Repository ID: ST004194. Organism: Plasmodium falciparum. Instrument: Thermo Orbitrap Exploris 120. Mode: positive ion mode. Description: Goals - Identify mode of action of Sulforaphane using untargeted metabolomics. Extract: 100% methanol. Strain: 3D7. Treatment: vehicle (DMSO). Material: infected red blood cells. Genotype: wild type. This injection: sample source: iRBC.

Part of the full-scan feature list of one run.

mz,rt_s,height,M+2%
75.502,821,1.9e6,-
265.886,821,2.4e5,-
276.196,822,9.0e5,-
102.128,822,5.6e5,-
497.337,822,2.3e5,-
307.212,823,3.6e5,-
266.897,823,2.7e5,-
396.219,823,2.5e5,-
356.076,824,5.8e5,-
89.071,826,1.3e6,-
405.200,826,2.5e5,-
472.377,826,2.4e5,-
621.384,827,4.7e5,-
186.912,827,3.2e5,-
376.849,827,2.3e5,-
226.904,828,3.6e5,-
310.877,829,3.7e5,-
395.215,830,1.3e6,-
227.677,830,8.8e5,-
227.183,830,4.2e5,-
472.357,830,2.8e5,-
424.279,830,2.5e5,-
176.128,830,2.2e5,-
453.364,831,8.9e5,-
340.273,831,8.4e5,-
616.177,831,4.5e5,-
679.550,831,3.9e5,-
164.930,831,2.8e5,-
213.178,831,2.4e5,-
75.502,832,2.3e6,-
778.336,832,5.0e5,-
715.060,832,4.4e5,-
398.827,832,3.1e5,-
349.265,833,1.7e6,-
471.374,833,1.2e6,-
714.475,833,7.1e5,-
462.851,833,4.4e5,-
270.885,833,3.7e5,-
229.182,833,3.4e5,-
454.848,833,2.8e5,-
356.255,833,2.3e5,-
74.096,834,2.0e6,-
713.642,834,7.1e5,-
713.726,834,6.5e5,-
340.242,834,3.8e5,-
857.470,834,3.5e5,-
276.728,834,3.3e5,-
244.191,834,2.3e5,-
204.913,835,6.0e5,-
164.920,835,4.7e5,-
778.061,835,3.4e5,-
453.323,835,8.7e5,-
714.894,835,8.2e5,-
340.272,835,7.9e5,-
453.360,835,7.8e5,-
122.081,835,4.5e5,-
227.168,835,4.4e5,-
857.270,835,3.9e5,-
306.852,835,2.9e5,-
314.220,835,2.6e5,-
156.077,836,1.6e6,-
713.558,836,8.2e5,-
779.792,836,6.0e5,-
372.249,836,5.1e5,-
389.255,836,4.8e5,-
456.353,836,4.2e5,-
679.473,836,4.0e5,-
779.245,836,3.2e5,-
705.390,836,3.0e5,-
342.265,836,2.3e5,-
714.977,837,1.0e6,-
100.112,837,5.8e5,-
262.888,837,4.1e5,-
284.870,837,3.2e5,-
171.113,838,1.2e6,-
418.291,838,1.1e6,-
713.390,838,8.4e5,-
142.939,838,5.3e5,-
228.173,838,3.7e5,-
714.726,839,1.7e6,-
432.307,839,1.2e6,-
779.701,839,7.8e5,-
725.573,839,7.4e5,-
659.825,839,3.4e5,-
661.437,839,3.0e5,-
659.671,839,2.6e5,-
241.155,839,2.4e5,-
714.643,840,1.5e6,-
413.289,840,9.2e5,-
779.427,840,7.5e5,-
779.337,840,6.7e5,-
779.883,840,5.2e5,-
697.522,840,4.0e5,-
659.979,840,3.9e5,-
371.265,840,3.9e5,-
778.426,840,3.3e5,-
714.810,841,1.5e6,-
779.519,841,1.5e6,-
714.559,841,1.4e6,-
104.071,841,1.1e6,-
779.610,841,7.9e5,-
614.421,841,6.1e5,-
715.143,841,4.1e5,-
627.433,841,3.8e5,-
778.153,841,3.1e5,-
526.373,841,2.9e5,-
259.165,841,2.8e5,-
419.295,841,2.4e5,-
400.244,841,2.3e5,-
74.096,842,2.3e6,-
724.570,842,1.7e6,-
696.538,842,1.4e6,-
471.354,842,9.8e5,-
199.181,842,4.5e5,-
103.123,842,3.3e5,-
180.894,842,2.7e5,-
198.149,842,2.5e5,-
243.170,842,2.3e5,-
469.339,842,2.3e5,-
285.241,843,2.4e6,-
599.402,843,1.7e6,-
75.613,843,1.0e6,-
402.268,843,9.0e5,-
714.392,843,7.7e5,-
779.973,843,5.6e5,-
290.089,843,4.4e5,-
475.873,843,3.8e5,-
857.670,843,3.6e5,-
239.139,843,3.4e5,-
713.892,843,2.9e5,-
340.249,844,7.0e5,-
713.475,844,5.5e5,-
760.220,844,2.5e5,-
245.186,845,3.7e5,-
144.927,845,3.7e5,-
348.773,845,3.6e5,-
180.105,845,2.9e5,-
778.244,846,5.4e5,-
129.102,846,3.5e5,-
72.081,847,1.2e6,-
412.797,847,3.4e5,-
566.428,847,2.3e5,-
78.956,847,2.3e5,-
146.081,847,2.3e5,-
308.091,847,5.0e5,-
483.313,847,3.4e5,-
299.220,847,2.8e5,-
857.167,847,2.7e5,-
327.682,847,2.5e5,-
196.878,847,2.4e5,-
453.377,847,2.3e5,-
252.049,847,2.2e5,-
349.767,848,7.3e5,-
94.930,848,6.7e5,-
160.901,848,6.0e5,-
857.570,848,4.0e5,-
282.840,848,2.9e5,-
680.013,848,2.2e5,-
272.233,849,6.1e5,-
857.369,849,3.9e5,-
453.316,849,2.9e5,-
598.418,849,2.6e5,-
679.463,849,2.2e5,-
600.405,850,6.5e5,-
348.257,850,3.7e5,-
446.323,850,2.9e5,-
421.174,850,2.4e5,-
299.713,850,2.3e5,-
613.417,851,1.8e6,-
88.076,851,1.2e6,-
285.743,851,8.9e5,-
697.542,851,5.6e5,-
355.223,851,3.1e5,-
952.523,851,2.4e5,-
462.349,852,8.0e5,-
298.814,852,5.2e5,-
375.239,852,3.0e5,-
289.092,852,2.7e5,-
340.275,854,5.9e5,-
340.279,854,2.8e5,-
331.254,854,2.6e5,-
178.144,855,4.9e5,-
759.307,855,3.5e5,-
84.911,855,2.4e5,-
760.639,858,2.3e5,-
88.076,858,1.3e6,-
360.236,858,3.3e5,-
481.327,859,2.7e5,-
178.873,862,1.7e6,-
472.321,862,1.2e6,-
679.542,862,2.3e5,-
876.569,864,2.8e5,-
96.928,865,1.3e6,-
376.788,865,4.6e5,-
79.831,865,3.6e5,-
326.049,866,1.1e6,-
679.550,866,2.7e5,-
232.842,867,8.4e5,-
316.786,868,6.9e5,-
651.373,868,3.6e5,-
